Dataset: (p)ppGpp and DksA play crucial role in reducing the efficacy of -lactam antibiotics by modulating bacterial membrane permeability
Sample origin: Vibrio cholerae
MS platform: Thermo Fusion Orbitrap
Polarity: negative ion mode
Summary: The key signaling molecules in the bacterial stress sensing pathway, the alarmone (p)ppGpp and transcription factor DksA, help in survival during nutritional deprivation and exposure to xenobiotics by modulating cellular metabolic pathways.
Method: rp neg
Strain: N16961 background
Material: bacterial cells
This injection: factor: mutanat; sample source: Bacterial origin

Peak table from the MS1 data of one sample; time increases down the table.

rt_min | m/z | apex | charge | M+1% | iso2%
9.71 | 521.005 | 3.1e4 | - | - | -
9.71 | 497.004 | 3.1e4 | - | - | -
9.71 | 545.005 | 3.1e4 | - | - | -
9.71 | 404.997 | 2.9e4 | - | - | -
9.71 | 679.021 | 2.7e4 | - | - | -
9.71 | 647.050 | 2.6e4 | - | - | -
9.71 | 512.998 | 2.5e4 | - | - | -
9.71 | 585.018 | 2.5e4 | - | - | -
9.71 | 481.012 | 2.4e4 | - | - | -
9.71 | 661.030 | 2.3e4 | - | - | -
9.71 | 593.005 | 2.3e4 | - | - | -
9.71 | 695.033 | 2.3e4 | - | - | -
9.71 | 535.021 | 2.2e4 | - | - | -
9.71 | 488.980 | 2.2e4 | - | - | -
9.71 | 513.035 | 2.1e4 | - | - | -
9.71 | 491.014 | 2.1e4 | - | - | -
9.71 | 627.008 | 2.0e4 | - | - | -
9.71 | 643.039 | 2.0e4 | - | - | -
9.71 | 591.026 | 1.9e4 | - | - | -
9.71 | 625.029 | 1.8e4 | - | - | -
9.71 | 567.027 | 1.8e4 | - | - | -
9.71 | 675.045 | 1.8e4 | - | - | -
9.71 | 577.047 | 1.8e4 | - | - | -
9.71 | 693.037 | 1.8e4 | - | - | -
9.71 | 631.003 | 1.8e4 | - | - | -
9.71 | 515.031 | 1.7e4 | - | - | -
9.71 | 471.025 | 1.6e4 | - | - | -
9.71 | 644.999 | 1.6e4 | - | - | -
9.71 | 473.023 | 1.4e4 | - | - | -
9.74 | 475.000 | 3.7e4 | - | - | -
9.74 | 547.001 | 3.6e4 | - | - | -
9.74 | 583.002 | 3.5e4 | - | - | -
9.74 | 631.020 | 3.5e4 | - | - | -
9.74 | 649.011 | 3.4e4 | - | - | -
9.74 | 701.023 | 3.3e4 | - | - | -
9.74 | 665.042 | 3.3e4 | - | - | -
9.74 | 613.029 | 3.1e4 | - | - | -
9.74 | 514.995 | 3.1e4 | - | - | -
9.74 | 457.009 | 3.0e4 | - | - | -
9.74 | 629.024 | 3.0e4 | - | - | -
9.74 | 577.011 | 2.7e4 | - | - | -
9.74 | 697.048 | 2.7e4 | - | - | -
9.74 | 681.017 | 2.6e4 | - | - | -
9.74 | 595.002 | 2.6e4 | - | - | -
9.74 | 543.008 | 2.5e4 | - | - | -
9.74 | 665.005 | 2.5e4 | - | - | -
9.74 | 553.011 | 2.5e4 | - | - | -
9.74 | 562.996 | 2.3e4 | - | - | -
9.74 | 679.057 | 2.3e4 | - | - | -
9.74 | 677.042 | 2.2e4 | - | - | -
9.74 | 559.021 | 2.2e4 | - | - | -
9.74 | 501.016 | 2.2e4 | - | - | -
9.74 | 635.015 | 2.1e4 | - | - | -
9.74 | 543.026 | 2.1e4 | - | - | -
9.74 | 653.005 | 2.0e4 | - | - | -
9.74 | 495.027 | 2.0e4 | - | - | -
9.74 | 643.020 | 1.9e4 | - | - | -
9.74 | 539.032 | 1.9e4 | - | - | -
9.74 | 613.012 | 1.9e4 | - | - | -
9.74 | 629.060 | 1.9e4 | - | - | -
9.74 | 516.993 | 1.9e4 | - | - | -
9.74 | 580.987 | 1.8e4 | - | - | -
9.74 | 677.005 | 1.7e4 | - | - | -
9.74 | 620.999 | 1.7e4 | - | - | -
9.74 | 650.990 | 1.7e4 | - | - | -
9.74 | 675.026 | 1.7e4 | - | - | -
9.74 | 574.996 | 1.7e4 | - | - | -
9.74 | 579.064 | 1.6e4 | - | - | -
9.74 | 581.043 | 1.6e4 | - | - | -
9.74 | 460.986 | 1.5e4 | - | - | -
9.74 | 709.048 | 1.4e4 | - | - | -
9.74 | 498.984 | 1.4e4 | - | - | -
9.77 | 449.003 | 3.7e4 | - | - | -
9.77 | 590.989 | 3.7e4 | - | - | -
9.77 | 469.009 | 3.3e4 | - | - | -
9.77 | 410.988 | 2.7e4 | - | - | -
9.77 | 456.992 | 2.6e4 | - | - | -
9.77 | 434.987 | 2.6e4 | - | - | -
9.77 | 446.988 | 2.5e4 | - | - | -
9.77 | 538.996 | 2.5e4 | - | - | -
9.77 | 451.019 | 2.4e4 | - | - | -
9.77 | 532.986 | 2.4e4 | - | - | -
9.77 | 593.024 | 2.3e4 | - | - | -
9.77 | 589.029 | 2.2e4 | - | - | -
9.77 | 494.989 | 2.2e4 | - | - | -
9.77 | 459.327 | 2.1e4 | - | - | -
9.77 | 667.001 | 2.1e4 | - | - | -
9.77 | 575.033 | 2.0e4 | - | - | -
9.77 | 573.017 | 1.8e4 | - | - | -
9.77 | 641.024 | 1.8e4 | - | - | -
9.77 | 649.030 | 1.7e4 | - | - | -
9.77 | 521.023 | 1.7e4 | - | - | -
9.77 | 462.982 | 1.7e4 | - | - | -
9.77 | 682.996 | 1.7e4 | - | - | -
9.77 | 474.982 | 1.6e4 | - | - | -
9.77 | 667.021 | 1.6e4 | - | - | -
9.77 | 555.026 | 1.4e4 | - | - | -
9.77 | 527.032 | 1.3e4 | - | - | -
9.80 | 617.004 | 3.8e4 | - | - | -
9.80 | 579.008 | 3.5e4 | - | - | -
